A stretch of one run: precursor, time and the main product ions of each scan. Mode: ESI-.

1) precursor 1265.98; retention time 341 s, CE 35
ions <- data.frame(mz = c(1006.17, 1105.77, 1106.43, 1203.00, 1229.53, 1245.89),
  intensity = c(64.9, 100.0, 7.5, 5.1, 21.9, 7.1))

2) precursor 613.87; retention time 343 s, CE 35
ions <- data.frame(mz = c(392.96, 468.00, 521.77, 525.99, 558.43, 567.53, 569.48, 578.86, 582.23, 590.41),
  intensity = c(14.4, 15.4, 29.4, 24.5, 11.7, 100.0, 18.4, 10.5, 19.3, 13.7))

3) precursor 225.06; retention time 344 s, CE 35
ions <- data.frame(mz = c(112.07, 137.09, 163.08, 178.94, 180.95, 189.08, 194.88, 197.07, 197.90, 207.00),
  intensity = c(4.2, 11.3, 7.6, 100.0, 25.2, 3.7, 7.4, 8.6, 4.4, 42.7))

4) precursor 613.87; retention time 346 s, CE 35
ions <- data.frame(mz = c(467.74, 526.09, 541.43, 544.66, 569.81, 583.70, 585.59, 590.99, 596.79, 604.98),
  intensity = c(11.2, 31.6, 13.3, 15.5, 21.8, 17.1, 17.1, 100.0, 16.1, 15.5))

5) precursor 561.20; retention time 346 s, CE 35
ions <- data.frame(mz = c(425.64, 434.79, 472.89, 473.72, 494.17, 516.08, 517.80, 524.98, 531.91, 537.87),
  intensity = c(58.5, 18.5, 100.0, 38.3, 19.6, 31.4, 52.7, 23.1, 22.6, 52.8))

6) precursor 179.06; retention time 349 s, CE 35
ions <- data.frame(mz = c(88.67, 113.03, 118.97, 130.94, 134.95, 143.02, 148.94, 149.72, 151.19, 160.95),
  intensity = c(12.7, 17.1, 8.5, 10.7, 100.0, 48.3, 19.9, 11.7, 16.3, 38.5))

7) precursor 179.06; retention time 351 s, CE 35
ions <- data.frame(mz = c(59.07, 88.75, 113.15, 119.05, 130.90, 135.01, 143.05, 148.70, 151.17, 161.05),
  intensity = c(4.0, 8.8, 3.6, 12.4, 7.7, 100.0, 7.0, 4.7, 26.1, 45.4))

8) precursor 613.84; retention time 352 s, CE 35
ions <- data.frame(mz = c(309.16, 523.57, 525.74, 537.91, 569.27, 577.59, 591.38, 595.54, 599.28, 604.92),
  intensity = c(10.5, 100.0, 73.8, 20.5, 28.0, 64.0, 40.4, 14.0, 49.3, 14.3))

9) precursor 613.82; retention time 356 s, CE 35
ions <- data.frame(mz = c(466.01, 468.14, 507.84, 525.93, 528.92, 549.81, 566.93, 567.70, 594.40, 604.32),
  intensity = c(23.9, 9.9, 28.5, 88.8, 16.5, 100.0, 31.2, 55.0, 8.9, 22.4))

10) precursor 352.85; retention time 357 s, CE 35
ions <- data.frame(mz = c(190.95, 218.71, 262.83, 265.03, 306.93, 308.81, 334.89),
  intensity = c(14.9, 4.4, 100.0, 11.7, 17.5, 20.7, 11.6))

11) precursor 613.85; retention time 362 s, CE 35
ions <- data.frame(mz = c(451.27, 523.90, 530.28, 539.35, 542.71, 555.68, 563.33, 568.13, 569.58, 591.07),
  intensity = c(24.0, 29.7, 45.4, 18.5, 28.5, 34.4, 21.1, 19.8, 100.0, 15.6))

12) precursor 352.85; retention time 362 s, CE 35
ions <- data.frame(mz = c(172.13, 191.03, 232.04, 257.76, 262.86, 264.87, 279.86, 291.13, 307.17, 309.02),
  intensity = c(5.4, 15.3, 5.5, 4.4, 100.0, 7.1, 3.8, 5.0, 8.0, 29.2))

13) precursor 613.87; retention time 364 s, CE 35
ions <- data.frame(mz = c(468.06, 518.16, 525.83, 546.09, 549.73, 560.86, 569.31, 577.97, 595.58, 605.22),
  intensity = c(56.7, 20.7, 30.9, 43.5, 91.0, 48.2, 100.0, 42.9, 93.7, 55.5))

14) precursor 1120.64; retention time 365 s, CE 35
ions <- data.frame(mz = c(1031.57, 1102.24),
  intensity = c(35.3, 100.0))

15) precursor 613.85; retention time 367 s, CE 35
ions <- data.frame(mz = c(209.29, 441.97, 495.52, 524.23, 525.70, 530.06, 558.80, 568.04, 570.74, 590.80),
  intensity = c(33.8, 28.1, 38.3, 70.4, 84.4, 100.0, 52.1, 33.2, 43.5, 89.9))

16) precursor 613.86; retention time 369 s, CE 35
ions <- data.frame(mz = c(485.12, 497.82, 523.78, 525.61, 552.61, 557.02, 567.09, 567.91, 594.17, 604.19),
  intensity = c(30.2, 67.7, 49.5, 24.4, 69.3, 30.2, 39.3, 75.5, 78.1, 100.0))

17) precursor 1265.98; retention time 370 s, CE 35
ions <- data.frame(mz = c(415.39, 1006.03, 1105.79),
  intensity = c(100.0, 47.5, 64.9))

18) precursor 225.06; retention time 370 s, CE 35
ions <- data.frame(mz = c(152.81, 163.10, 165.15, 178.99, 180.83, 187.01, 195.16, 204.98, 206.82),
  intensity = c(5.1, 3.0, 9.0, 100.0, 13.1, 3.8, 5.0, 15.5, 24.4))

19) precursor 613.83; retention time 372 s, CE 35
ions <- data.frame(mz = c(463.72, 512.79, 523.88, 528.88, 568.07, 570.72, 575.20, 582.02, 585.38, 604.15),
  intensity = c(13.7, 38.5, 22.3, 15.9, 100.0, 41.7, 81.9, 25.0, 42.5, 35.0))

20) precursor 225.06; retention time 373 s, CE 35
ions <- data.frame(mz = c(96.88, 165.08, 178.92, 181.15, 187.06, 194.92, 205.17, 207.04),
  intensity = c(3.5, 4.6, 100.0, 14.3, 3.9, 3.1, 14.0, 14.1))

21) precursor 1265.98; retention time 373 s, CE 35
ions <- data.frame(mz = c(1006.13, 1105.88, 1243.25),
  intensity = c(54.3, 100.0, 22.4))

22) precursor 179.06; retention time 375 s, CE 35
ions <- data.frame(mz = c(88.95, 106.87, 118.90, 122.95, 132.98, 134.95, 136.91, 142.89, 150.90, 161.02),
  intensity = c(16.2, 11.0, 41.6, 8.1, 15.3, 100.0, 9.2, 15.2, 18.4, 34.4))

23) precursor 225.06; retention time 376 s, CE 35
ions <- data.frame(mz = c(72.84, 112.96, 126.04, 152.91, 178.87, 180.87, 188.71, 195.08, 204.98, 207.05),
  intensity = c(7.2, 7.9, 8.1, 8.0, 100.0, 8.7, 9.0, 21.1, 12.7, 24.7))

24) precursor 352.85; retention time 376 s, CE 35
ions <- data.frame(mz = c(218.96, 255.17, 262.81, 264.92, 306.51, 307.15, 308.92, 343.32),
  intensity = c(3.8, 3.5, 100.0, 10.4, 5.0, 4.2, 25.2, 12.2))

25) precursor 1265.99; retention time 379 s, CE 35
ions <- data.frame(mz = c(1005.84, 1105.86, 1221.34),
  intensity = c(7.5, 100.0, 14.0))

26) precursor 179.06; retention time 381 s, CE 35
ions <- data.frame(mz = c(86.93, 89.01, 101.04, 118.82, 134.78, 142.89, 148.81, 160.36, 160.99, 163.83),
  intensity = c(13.3, 28.8, 18.9, 67.3, 100.0, 42.7, 13.4, 13.9, 23.6, 26.3))

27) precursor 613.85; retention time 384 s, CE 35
ions <- data.frame(mz = c(241.22, 495.90, 537.06, 546.08, 551.76, 567.25, 581.79, 582.42, 590.97, 604.35),
  intensity = c(18.6, 36.6, 27.4, 29.9, 14.9, 100.0, 18.6, 30.1, 40.0, 22.6))

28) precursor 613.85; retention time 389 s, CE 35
ions <- data.frame(mz = c(511.08, 524.03, 524.88, 525.64, 530.00, 549.70, 567.83, 590.27, 590.90, 595.88),
  intensity = c(15.5, 16.2, 28.7, 37.6, 23.5, 16.4, 51.5, 100.0, 44.3, 28.1))

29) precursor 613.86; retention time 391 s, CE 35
ions <- data.frame(mz = c(476.50, 525.71, 568.49, 569.88, 578.32, 590.11, 591.34, 595.88, 599.25, 604.80),
  intensity = c(24.4, 47.9, 47.8, 94.4, 32.6, 30.2, 31.0, 100.0, 50.9, 46.6))

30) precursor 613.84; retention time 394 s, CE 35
ions <- data.frame(mz = c(468.21, 524.75, 567.88, 568.89, 570.00, 588.85, 590.49, 595.45, 596.27),
  intensity = c(15.2, 100.0, 18.2, 78.4, 73.9, 10.1, 61.6, 38.1, 30.5))

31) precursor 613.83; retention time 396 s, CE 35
ions <- data.frame(mz = c(468.01, 491.89, 523.80, 540.56, 568.96, 590.73, 595.52, 596.78, 604.53, 605.45),
  intensity = c(28.1, 16.6, 59.1, 30.3, 24.8, 21.5, 29.0, 23.6, 100.0, 79.4))

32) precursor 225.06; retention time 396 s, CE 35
ions <- data.frame(mz = c(138.93, 153.07, 157.02, 160.89, 179.04, 180.89, 186.54, 204.98, 207.12, 220.95),
  intensity = c(5.0, 11.4, 4.2, 6.4, 100.0, 4.3, 4.0, 8.4, 11.1, 7.1))

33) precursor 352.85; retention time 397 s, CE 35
ions <- data.frame(mz = c(146.87, 218.85, 261.01, 262.95, 264.88, 280.74, 306.49, 308.68, 322.87, 324.79),
  intensity = c(4.0, 6.4, 4.8, 100.0, 16.8, 6.3, 4.0, 18.0, 5.4, 3.6))

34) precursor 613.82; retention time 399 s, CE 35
ions <- data.frame(mz = c(497.88, 524.88, 525.81, 567.88, 568.48, 569.89, 590.53, 596.51, 604.92, 605.57),
  intensity = c(67.7, 34.1, 38.5, 64.5, 56.0, 85.8, 100.0, 67.7, 35.4, 46.1))

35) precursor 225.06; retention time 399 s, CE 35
ions <- data.frame(mz = c(127.26, 153.02, 178.96, 180.95, 198.12, 206.97),
  intensity = c(6.1, 5.5, 100.0, 7.0, 3.6, 24.8))

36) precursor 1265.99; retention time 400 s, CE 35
ions <- data.frame(mz = c(1006.33, 1106.13, 1131.65, 1233.35),
  intensity = c(44.3, 100.0, 7.0, 32.1))

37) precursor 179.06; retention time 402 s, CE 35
ions <- data.frame(mz = c(88.85, 112.76, 118.86, 130.77, 134.81, 143.03, 147.92, 148.87, 151.01, 161.10),
  intensity = c(37.0, 13.1, 47.2, 10.4, 100.0, 13.3, 10.4, 19.2, 13.6, 11.4))

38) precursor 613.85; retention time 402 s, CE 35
ions <- data.frame(mz = c(466.09, 523.92, 524.66, 531.81, 568.02, 575.20, 591.01, 603.27),
  intensity = c(8.2, 54.2, 30.0, 100.0, 32.1, 15.8, 72.0, 50.9))

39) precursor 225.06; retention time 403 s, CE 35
ions <- data.frame(mz = c(151.01, 163.04, 179.08, 180.10, 180.97, 186.89, 195.21, 203.15, 205.06, 206.98),
  intensity = c(6.8, 3.7, 100.0, 11.4, 12.4, 4.1, 9.9, 4.1, 11.9, 51.1))

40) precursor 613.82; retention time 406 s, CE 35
ions <- data.frame(mz = c(275.13, 523.93, 525.62, 556.27, 560.55, 567.61, 569.93, 595.49, 604.20, 613.74),
  intensity = c(13.4, 15.7, 17.7, 100.0, 27.2, 87.5, 12.6, 94.8, 26.5, 22.1))

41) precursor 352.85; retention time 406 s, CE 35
ions <- data.frame(mz = c(190.77, 258.86, 262.85, 265.06, 306.97, 308.79, 322.94, 328.88, 331.67, 335.07),
  intensity = c(11.2, 13.4, 100.0, 8.5, 12.1, 15.8, 4.7, 3.6, 4.1, 4.3))

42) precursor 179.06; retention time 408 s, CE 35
ions <- data.frame(mz = c(88.77, 112.99, 118.83, 130.89, 134.96, 137.07, 142.92, 148.91, 161.07, 163.82),
  intensity = c(23.9, 6.2, 20.0, 6.7, 100.0, 15.2, 15.1, 8.1, 35.0, 13.8))

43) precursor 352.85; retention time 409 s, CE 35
ions <- data.frame(mz = c(174.90, 183.07, 190.97, 218.87, 262.89, 264.98, 280.82, 306.42, 307.25, 308.94),
  intensity = c(4.4, 3.7, 13.1, 12.1, 100.0, 16.1, 11.7, 6.7, 9.4, 18.2))

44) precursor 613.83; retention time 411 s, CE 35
ions <- data.frame(mz = c(467.68, 485.45, 525.83, 567.80, 568.53, 570.55, 571.39, 573.25, 577.71, 584.25),
  intensity = c(21.4, 53.5, 40.2, 100.0, 13.9, 49.9, 31.8, 25.8, 37.4, 28.1))

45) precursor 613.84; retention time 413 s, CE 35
ions <- data.frame(mz = c(256.60, 524.32, 526.24, 553.97, 555.96, 559.52, 583.18, 591.12, 595.78, 604.67),
  intensity = c(11.6, 15.0, 19.8, 100.0, 37.8, 13.1, 16.5, 28.0, 27.0, 19.5))

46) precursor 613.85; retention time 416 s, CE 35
ions <- data.frame(mz = c(487.64, 525.77, 567.93, 569.38, 576.91, 577.88, 581.14, 583.70, 591.33, 595.64),
  intensity = c(10.0, 59.9, 100.0, 94.1, 48.0, 38.8, 49.7, 20.3, 25.0, 40.7))

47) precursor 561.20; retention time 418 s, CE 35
ions <- data.frame(mz = c(414.83, 470.88, 502.83, 511.69, 514.87, 516.31, 516.93, 517.89, 542.91, 543.71),
  intensity = c(9.7, 7.8, 14.5, 14.0, 6.4, 6.8, 13.0, 10.7, 100.0, 30.1))

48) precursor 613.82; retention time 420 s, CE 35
ions <- data.frame(mz = c(415.95, 525.65, 541.08, 566.51, 567.61, 569.83, 591.30, 595.63, 604.14, 605.24),
  intensity = c(15.1, 46.3, 20.8, 15.6, 12.5, 30.4, 100.0, 61.3, 73.8, 43.0))

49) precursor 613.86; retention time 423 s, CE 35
ions <- data.frame(mz = c(439.19, 524.06, 525.70, 542.75, 548.23, 567.79, 577.99, 591.09, 593.78, 595.82),
  intensity = c(62.3, 25.4, 36.2, 100.0, 73.4, 70.4, 79.0, 82.0, 36.3, 63.6))

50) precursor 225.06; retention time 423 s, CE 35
ions <- data.frame(mz = c(136.97, 163.35, 179.02, 181.16, 192.05, 205.06, 206.95),
  intensity = c(6.0, 4.0, 100.0, 19.1, 4.2, 6.4, 11.9))

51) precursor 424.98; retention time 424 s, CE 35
ions <- data.frame(mz = c(214.06, 220.74, 292.93, 336.75, 378.84, 381.05, 387.26, 402.47, 406.83, 415.87),
  intensity = c(38.8, 63.9, 54.5, 91.5, 100.0, 77.9, 44.8, 86.2, 70.2, 93.9))

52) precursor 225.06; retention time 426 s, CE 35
ions <- data.frame(mz = c(165.10, 178.95, 180.82, 195.09, 204.92, 206.97),
  intensity = c(6.2, 100.0, 11.3, 6.7, 19.9, 17.2))

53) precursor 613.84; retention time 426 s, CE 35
ions <- data.frame(mz = c(480.09, 482.85, 525.98, 529.87, 541.05, 567.40, 569.60, 575.61, 577.90, 604.25),
  intensity = c(12.5, 19.8, 100.0, 24.0, 20.2, 43.3, 14.3, 35.0, 11.4, 30.9))

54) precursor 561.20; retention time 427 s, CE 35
ions <- data.frame(mz = c(415.73, 442.97, 469.13, 472.85, 473.86, 488.48, 504.39, 506.07, 518.98, 537.89),
  intensity = c(24.1, 25.1, 34.4, 50.1, 24.6, 35.2, 26.5, 48.5, 33.4, 100.0))

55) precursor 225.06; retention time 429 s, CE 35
ions <- data.frame(mz = c(119.02, 123.00, 163.37, 164.81, 178.92, 181.32, 194.98, 207.13, 209.10, 223.08),
  intensity = c(3.9, 6.8, 3.8, 3.9, 100.0, 4.9, 6.8, 37.9, 5.9, 4.3))

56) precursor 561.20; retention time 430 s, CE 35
ions <- data.frame(mz = c(473.94, 502.92, 515.27, 525.86, 530.66, 531.54, 537.90, 542.79, 543.73, 552.19),
  intensity = c(38.8, 37.6, 39.9, 30.8, 37.6, 34.5, 78.9, 69.3, 49.3, 100.0))

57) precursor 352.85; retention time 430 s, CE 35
ions <- data.frame(mz = c(147.06, 190.90, 235.03, 262.87, 264.82, 281.07, 306.81, 309.04, 322.17, 324.64),
  intensity = c(4.1, 12.0, 8.1, 100.0, 24.1, 4.9, 18.0, 15.8, 4.2, 5.7))

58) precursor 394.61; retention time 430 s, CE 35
ions <- data.frame(mz = c(249.27, 253.01, 305.26, 318.92, 321.86, 338.89, 350.70, 365.79, 376.79, 394.97),
  intensity = c(15.1, 15.1, 16.6, 8.8, 6.3, 9.6, 39.8, 26.0, 100.0, 12.3))

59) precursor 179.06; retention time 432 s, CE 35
ions <- data.frame(mz = c(88.84, 106.75, 113.07, 118.99, 131.04, 134.93, 142.96, 148.96, 151.04, 160.92),
  intensity = c(17.6, 12.9, 7.4, 33.1, 6.5, 100.0, 18.1, 7.2, 15.5, 21.5))

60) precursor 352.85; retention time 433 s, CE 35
ions <- data.frame(mz = c(218.92, 234.89, 262.84, 264.90, 299.28, 307.01, 308.87, 330.07, 335.00, 343.56),
  intensity = c(11.7, 8.9, 100.0, 6.8, 9.1, 10.4, 13.4, 5.7, 9.5, 5.1))

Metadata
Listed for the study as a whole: food metagenome, blank sample
MS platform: LTQ-FT (Thermo Fisher Scientific)
Run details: organism: food metagenome; food: Bread
Dataset: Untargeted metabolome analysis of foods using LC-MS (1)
